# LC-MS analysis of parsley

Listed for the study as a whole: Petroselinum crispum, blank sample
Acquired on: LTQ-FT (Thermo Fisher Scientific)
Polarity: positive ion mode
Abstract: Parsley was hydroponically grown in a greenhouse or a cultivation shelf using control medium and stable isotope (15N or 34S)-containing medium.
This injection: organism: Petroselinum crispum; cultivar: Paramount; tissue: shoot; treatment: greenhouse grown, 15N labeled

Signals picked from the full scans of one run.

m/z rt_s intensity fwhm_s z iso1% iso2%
1206.4340 803 2.6e4 29 - - -
193.0697 803 2.6e4 7 - - -
1227.3644 803 2.5e4 16 1 29 -
193.0703 805 5.7e4 5 - - -
738.1504 805 3.4e4 20 - - -
650.0439 805 3.2e4 26 - - -
526.2293 805 2.7e4 10 - - -
736.7168 805 2.2e4 10 - - -
588.0975 808 2.9e4 24 - - -
242.0870 812 7.7e4 11 1 8 -
630.1082 812 5.7e4 14 1 22 -
231.0265 812 3.1e4 13 - - -
607.1709 812 2.8e4 16 - - -
650.0080 816 3.6e4 15 - - -
1381.2193 816 2.8e4 15 - - -
257.0914 816 2.4e4 8 - - -
1104.9920 816 2.4e4 17 - - -
725.2336 816 2.2e4 12 - - -
581.5751 816 2.1e4 16 - - -
552.5099 819 2.6e4 15 - - -
526.2087 821 4.0e4 14 - - -
207.0496 821 3.2e4 18 - - -
690.6455 821 3.1e4 19 - - -
270.1181 821 2.7e4 20 - - -
736.6867 821 2.5e4 24 - - -
644.0874 823 3.1e4 14 - - -
480.4563 823 2.8e4 24 - - -
207.0489 823 2.2e4 22 - - -
650.0317 825 3.6e4 6 - - -
480.4634 825 3.0e4 9 - - -
487.0691 825 3.0e4 9 - - -
736.6999 825 2.6e4 6 - - -
552.5268 825 2.6e4 25 - - -
225.0604 825 2.5e4 19 - - -
337.0891 827 4.0e4 7 - - -
491.1733 827 2.9e4 15 1 25 -
249.0364 827 2.9e4 6 - - -
299.1326 827 2.7e4 21 - - -
613.9311 830 4.0e4 26 - - -
581.1506 830 3.3e4 10 2 85 -
256.0814 830 2.7e4 8 - - -
325.1128 830 2.7e4 13 1 26 -
234.0961 831 2.8e4 6 - - -
346.1703 831 2.3e4 13 - - -
474.0661 831 2.3e4 6 - - -
864.3182 833 8.0e4 8 1 31 -
459.1105 833 4.0e4 6 - - -
581.6393 833 3.8e4 16 - - -
234.0969 833 3.4e4 8 - - -
885.2459 833 3.3e4 6 - - -
650.0680 833 3.1e4 10 - - -
367.0997 833 2.7e4 9 - - -
613.9522 833 2.7e4 10 - - -
480.4948 833 2.4e4 6 - - -
736.7410 833 2.2e4 11 - - -
207.0993 833 2.2e4 6 - - -
622.2180 835 7.3e4 7 - - -
385.1336 835 7.2e4 8 - - -
641.2491 835 7.1e4 8 - - -
581.6296 835 7.1e4 13 - - -
650.0571 835 6.7e4 7 - - -
329.1440 835 5.3e4 10 - - -
613.9427 835 5.2e4 11 - - -
736.7275 835 4.8e4 10 - - -
690.6839 835 4.5e4 10 - - -
685.2383 835 4.5e4 6 - - -
480.4786 835 4.3e4 16 - - -
643.1473 835 4.1e4 8 - - -
442.0430 835 2.8e4 14 - - -
409.3011 835 2.8e4 11 - - -
270.1182 835 2.5e4 7 - - -
658.2752 835 2.4e4 17 - - -
361.1160 835 2.1e4 9 - - -
581.6199 836 5.7e4 26 - - -
526.2316 836 4.8e4 19 - - -
526.2459 836 4.0e4 13 - - -
690.6705 836 3.9e4 21 - - -
427.1700 836 3.9e4 8 - - -
627.2701 836 3.9e4 5 - - -
480.4742 836 3.3e4 17 - - -
480.4855 836 3.0e4 13 - - -
137.0804 836 2.7e4 15 - - -
552.5574 836 2.4e4 11 - - -
850.0535 836 2.3e4 13 - - -
645.1633 838 8.9e4 7 1 24 -
526.2248 838 8.5e4 16 - - -
650.0431 838 7.8e4 16 - - -
637.2183 838 7.3e4 6 - - -
480.4674 838 6.7e4 15 - - -
621.1862 838 6.2e4 10 1 30 -
567.2491 838 6.1e4 8 - - -
638.2135 838 5.9e4 15 1 32 -
341.1570 838 5.8e4 8 - - -
623.2518 838 5.8e4 10 1 21 -
736.7121 838 5.7e4 8 - - -
552.5374 838 5.3e4 10 - - -
670.0979 838 4.9e4 8 - - -
442.0305 838 4.5e4 16 - - -
409.2881 838 4.2e4 16 - - -
789.3326 838 3.3e4 17 - - -
284.0973 838 3.2e4 10 - - -
334.8744 838 2.9e4 16 - - -
1004.5899 838 2.8e4 10 - - -
461.1858 838 2.8e4 5 - - -
369.1520 838 2.5e4 15 - - -
431.1752 838 2.4e4 10 - - -
613.9201 840 9.4e4 13 - - -
295.1153 840 9.0e4 8 - - -
763.2624 840 8.0e4 6 - - -
690.6581 840 7.2e4 17 - - -
401.1782 840 7.1e4 6 - - -
549.2517 840 6.7e4 6 - - -
339.0919 840 5.8e4 13 - - -
547.1995 840 5.4e4 6 - - -
409.2820 840 4.6e4 13 - - -
815.2500 840 4.2e4 10 - - -
445.2044 840 3.9e4 6 - - -
502.3008 840 3.9e4 9 - - -
723.2669 840 3.8e4 6 - - -
242.1233 840 3.7e4 11 - - -
431.1888 840 3.6e4 4 - - -
381.0580 840 3.3e4 15 - - -
286.1493 840 2.9e4 9 - - -
356.4692 840 2.9e4 13 - - -
340.1236 840 2.7e4 11 - - -
425.0919 840 2.4e4 11 - - -
352.0581 840 2.3e4 11 - - -
577.1456 841 1.1e5 8 - - -
650.0308 841 1.1e5 15 - - -
526.2081 841 9.9e4 6 - - -
575.1560 841 9.7e4 6 - - -
367.1725 841 8.5e4 8 - - -
581.6048 841 8.3e4 11 - - -
485.0982 841 7.9e4 9 - - -
480.4611 841 7.9e4 13 - - -
383.1573 841 7.6e4 6 - - -
401.2146 841 7.0e4 5 - - -
613.9083 841 6.9e4 13 - - -
690.6457 841 6.9e4 13 - - -
1381.2607 841 6.8e4 8 - - -
561.1786 841 6.4e4 6 - - -
399.1987 841 6.0e4 8 - - -
633.1717 841 5.9e4 5 - - -
301.1621 841 5.8e4 8 - - -
955.2618 841 5.8e4 6 - - -
850.0286 841 5.8e4 13 - - -
579.1974 841 5.7e4 8 - - -
531.1682 841 5.2e4 8 - - -
385.1832 841 5.1e4 6 - - -
325.1255 841 5.1e4 6 - - -
409.2762 841 4.7e4 8 - - -
339.1414 841 4.7e4 6 - - -
1004.5687 841 4.4e4 19 - - -
381.0507 841 4.1e4 9 - - -
341.1206 841 3.8e4 6 - - -
313.1622 841 3.6e4 6 - - -
753.1770 841 3.4e4 9 - - -
427.1937 841 3.4e4 6 - - -
334.8642 841 3.3e4 9 - - -
619.1401 841 3.1e4 8 - - -
356.4727 841 3.0e4 13 - - -
259.1202 841 2.9e4 6 - - -
391.1364 841 2.8e4 6 - - -
681.7015 841 2.4e4 11 - - -
581.5970 843 1.0e5 13 - - -
650.0189 843 9.0e4 11 - - -
480.4533 843 6.5e4 8 - - -
552.5176 843 5.5e4 13 - - -
621.1565 843 4.5e4 6 - - -
335.0737 843 4.0e4 11 - - -
442.0225 843 3.9e4 13 - - -
502.2923 843 3.7e4 9 - - -
659.1429 843 3.4e4 9 - - -
356.4648 843 3.3e4 8 - - -
377.0478 843 3.3e4 15 - - -
305.0268 843 3.0e4 10 - - -
361.0525 843 2.5e4 11 - - -
356.4776 843 2.4e4 24 - - -
683.1421 843 2.4e4 15 - - -
160.1093 843 2.3e4 11 - - -
653.1974 844 7.4e4 15 - - -
461.1991 844 7.1e4 18 - - -
357.1516 844 4.5e4 15 - - -
314.1443 844 3.6e4 12 - - -
307.0788 844 3.5e4 15 - - -
177.0393 844 3.3e4 13 - - -
334.8675 844 3.0e4 6 - - -
356.1185 844 2.7e4 15 - - -
581.5837 849 5.8e4 14 - - -
526.1959 849 5.6e4 16 - - -
650.0016 849 5.1e4 17 - - -
690.6274 849 3.8e4 14 - - -
480.4399 849 3.7e4 18 - - -
736.6637 849 3.6e4 12 - - -
552.5071 849 3.1e4 20 - - -
409.2666 849 2.1e4 17 - - -
183.0858 851 7.7e4 58 1 17 -
323.1101 853 7.8e4 24 1 18 -
237.0604 853 7.3e4 7 - - -
613.8939 853 4.1e4 12 - - -
